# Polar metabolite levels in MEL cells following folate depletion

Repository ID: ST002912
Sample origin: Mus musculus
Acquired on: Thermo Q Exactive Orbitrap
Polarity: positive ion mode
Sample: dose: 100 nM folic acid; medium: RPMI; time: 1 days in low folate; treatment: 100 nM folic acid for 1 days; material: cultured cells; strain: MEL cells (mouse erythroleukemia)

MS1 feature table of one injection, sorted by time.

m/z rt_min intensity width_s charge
846.746 19.00 3.9e5 10 -
593.330 19.00 3.7e5 10 -
571.348 19.00 3.5e5 7 -
624.329 19.00 3.4e5 14 -
250.949 19.00 3.3e5 7 -
234.901 19.00 3.2e5 6 -
675.839 19.00 2.2e5 10 -
357.908 19.00 2.1e5 21 -
695.850 19.00 1.9e5 13 -
699.768 19.00 1.9e5 10 -
292.876 19.00 1.5e5 10 -
340.854 19.00 1.4e5 6 -
398.840 19.00 1.4e5 4 -
529.843 19.00 1.1e5 8 -
504.849 19.00 1.0e5 11 -
466.840 19.01 7.2e5 31 1
359.896 19.01 1.4e5 17 -
677.813 19.03 7.1e5 28 1
939.748 19.03 5.9e5 20 -
747.829 19.03 4.2e5 26 -
102.974 19.03 3.3e5 24 -
635.320 19.03 2.7e5 17 -
646.311 19.03 2.2e5 11 -
498.830 19.03 1.9e5 4 -
72.757 19.03 1.5e5 21 -
79.646 19.03 1.5e5 23 -
79.647 19.03 1.5e5 9 -
235.037 19.03 1.3e5 7 -
433.330 19.03 1.0e5 13 -
465.886 19.03 4.7e5 31 -
477.846 19.05 7.7e5 18 -
778.828 19.05 7.3e5 30 -
793.765 19.05 7.2e5 10 -
926.784 19.05 7.1e5 14 -
824.765 19.05 7.0e5 20 -
812.304 19.05 6.6e5 17 -
625.787 19.05 6.5e5 13 -
644.339 19.05 6.2e5 20 2
837.727 19.05 6.2e5 18 -
823.294 19.05 5.8e5 13 2
908.746 19.05 4.6e5 20 -
638.796 19.05 4.3e5 16 -
602.348 19.05 4.2e5 18 2
770.812 19.05 4.2e5 20 -
845.275 19.05 3.8e5 7 2
444.873 19.05 3.7e5 22 -
907.275 19.05 3.5e5 13 -
593.806 19.05 3.5e5 27 -
719.303 19.05 3.5e5 14 -
759.320 19.05 3.2e5 17 -
371.881 19.05 2.9e5 8 -
961.727 19.05 2.9e5 16 -
540.348 19.05 2.9e5 10 -
382.904 19.05 2.8e5 14 -
688.303 19.05 2.6e5 14 -
75.200 19.05 2.3e5 20 -
981.737 19.05 2.1e5 8 -
70.754 19.05 2.1e5 23 -
467.343 19.05 2.1e5 4 -
446.813 19.05 2.0e5 10 -
542.821 19.05 1.5e5 4 -
91.420 19.05 1.1e5 7 -
340.712 19.05 1.1e5 7 3
291.640 19.05 1.0e5 7 -
80.085 19.05 1.0e5 7 -
276.195 19.05 9.4e4 4 -
740.784 19.07 8.3e5 26 -
398.884 19.07 8.0e5 28 -
442.900 19.07 7.8e5 25 -
663.846 19.07 7.4e5 23 -
848.719 19.07 7.2e5 24 -
751.773 19.07 6.8e5 24 -
655.330 19.07 6.5e5 20 2
697.321 19.07 6.2e5 16 -
728.321 19.07 6.1e5 20 2
413.873 19.07 6.1e5 32 -
517.864 19.07 5.7e5 23 -
426.868 19.07 5.2e5 22 -
711.755 19.07 5.1e5 26 -
677.311 19.07 5.1e5 13 -
792.293 19.07 4.3e5 23 -
708.812 19.07 4.0e5 13 -
528.887 19.07 4.0e5 18 -
582.339 19.07 3.9e5 27 -
613.338 19.07 3.7e5 28 -
550.869 19.07 3.2e5 21 -
890.709 19.07 3.1e5 8 -
789.819 19.07 3.0e5 11 -
509.348 19.07 2.5e5 4 -
253.931 19.07 2.5e5 4 -
899.729 19.07 2.2e5 11 -
70.315 19.07 1.9e5 10 -
82.089 19.07 1.6e5 10 -
82.089 19.07 1.4e5 11 -
292.907 19.07 1.4e5 14 -
329.004 19.07 1.1e5 6 -
401.898 19.07 1.1e5 20 -
456.366 19.07 1.0e5 11 -
959.757 19.10 8.0e5 24 -
705.837 19.10 5.9e5 28 -
637.796 19.10 5.5e5 30 -
739.812 19.10 5.4e5 20 -
781.302 19.10 5.4e5 18 -
907.778 19.10 5.2e5 14 -
888.740 19.10 5.2e5 24 -
549.868 19.10 4.9e5 8 -
717.330 19.10 3.5e5 24 -
979.765 19.10 3.2e5 10 -
761.293 19.10 3.1e5 14 2
506.873 19.10 3.0e5 18 -
413.265 19.10 3.0e5 29 -
72.758 19.10 2.6e5 23 -
943.688 19.10 2.5e5 11 -
868.727 19.10 2.4e5 16 -
551.339 19.10 2.4e5 7 -
856.266 19.10 2.1e5 13 -
498.357 19.10 2.0e5 11 -
307.895 19.10 2.0e5 10 -
436.356 19.10 2.0e5 6 -
531.814 19.10 1.7e5 7 -
73.196 19.10 1.7e5 28 -
394.364 19.10 1.5e5 4 -
125.071 19.10 1.0e5 6 -
537.873 19.10 2.0e5 6 -
500.329 19.10 1.1e5 17 -
128.992 19.12 6.5e5 11 -
527.886 19.12 6.1e5 30 -
320.904 19.12 6.0e5 30 -
812.803 19.12 5.1e5 16 -
877.746 19.12 4.7e5 20 -
854.294 19.12 4.5e5 23 -
316.920 19.12 4.0e5 10 -
708.312 19.12 3.8e5 21 -
542.321 19.12 3.5e5 3 2
668.294 19.12 2.6e5 10 -
484.843 19.12 2.3e5 13 -
162.953 19.12 1.7e5 6 -
425.365 19.12 1.7e5 10 -
462.877 19.12 1.7e5 7 -
235.013 19.12 1.7e5 13 -
114.091 19.12 1.3e5 6 -
400.903 19.12 8.9e4 14 -
340.899 19.12 1.1e5 18 -
487.366 19.12 1.1e5 6 -
625.801 19.14 6.7e5 16 -
762.764 19.14 6.0e5 20 -
686.330 19.14 5.9e5 26 -
404.886 19.14 5.4e5 21 -
815.746 19.14 5.3e5 23 -
876.276 19.14 4.9e5 14 -
970.746 19.14 4.8e5 11 -
887.267 19.14 4.6e5 8 -
488.868 19.14 4.1e5 8 -
111.092 19.14 4.1e5 377 -
918.267 19.14 3.7e5 14 2
801.312 19.14 3.6e5 13 -
896.284 19.14 3.2e5 21 2
560.356 19.14 3.0e5 8 -
602.848 19.14 2.9e5 7 -
532.832 19.14 2.8e5 18 -
697.821 19.14 2.7e5 13 -
356.913 19.14 2.5e5 10 -
972.719 19.14 2.3e5 10 -
822.741 19.14 1.8e5 11 -
73.195 19.14 1.6e5 26 -
79.647 19.14 1.5e5 16 -
463.872 19.14 1.5e5 13 -
292.920 19.14 9.9e4 11 -
422.884 19.15 2.4e5 20 -
954.684 19.17 8.1e5 24 -
870.702 19.17 7.4e5 20 -
487.867 19.17 7.3e5 27 -
128.960 19.17 7.2e5 7 -
382.879 19.17 6.8e5 26 -
297.921 19.17 6.7e5 28 -
897.757 19.17 6.4e5 27 -
234.928 19.17 6.3e5 28 -
739.312 19.17 6.2e5 20 -
835.756 19.17 6.0e5 24 -
865.285 19.17 5.9e5 13 -
750.302 19.17 4.9e5 11 2
721.777 19.17 4.2e5 23 -
666.321 19.17 3.9e5 14 -
168.953 19.17 3.8e5 17 -
919.738 19.17 3.6e5 14 -
519.821 19.17 3.6e5 5 -
128.905 19.17 3.5e5 11 -
700.766 19.17 3.5e5 28 -
929.258 19.17 3.4e5 11 -
976.665 19.17 3.4e5 11 -
381.903 19.17 3.4e5 27 -
921.712 19.17 3.2e5 6 -
941.718 19.17 3.1e5 24 -
466.886 19.17 3.1e5 25 -
593.330 19.17 3.1e5 7 -
91.742 19.17 3.0e5 21 -
423.880 19.17 2.2e5 24 -
234.821 19.17 2.1e5 30 -
540.849 19.17 1.9e5 7 -
86.974 19.17 9.9e4 10 -
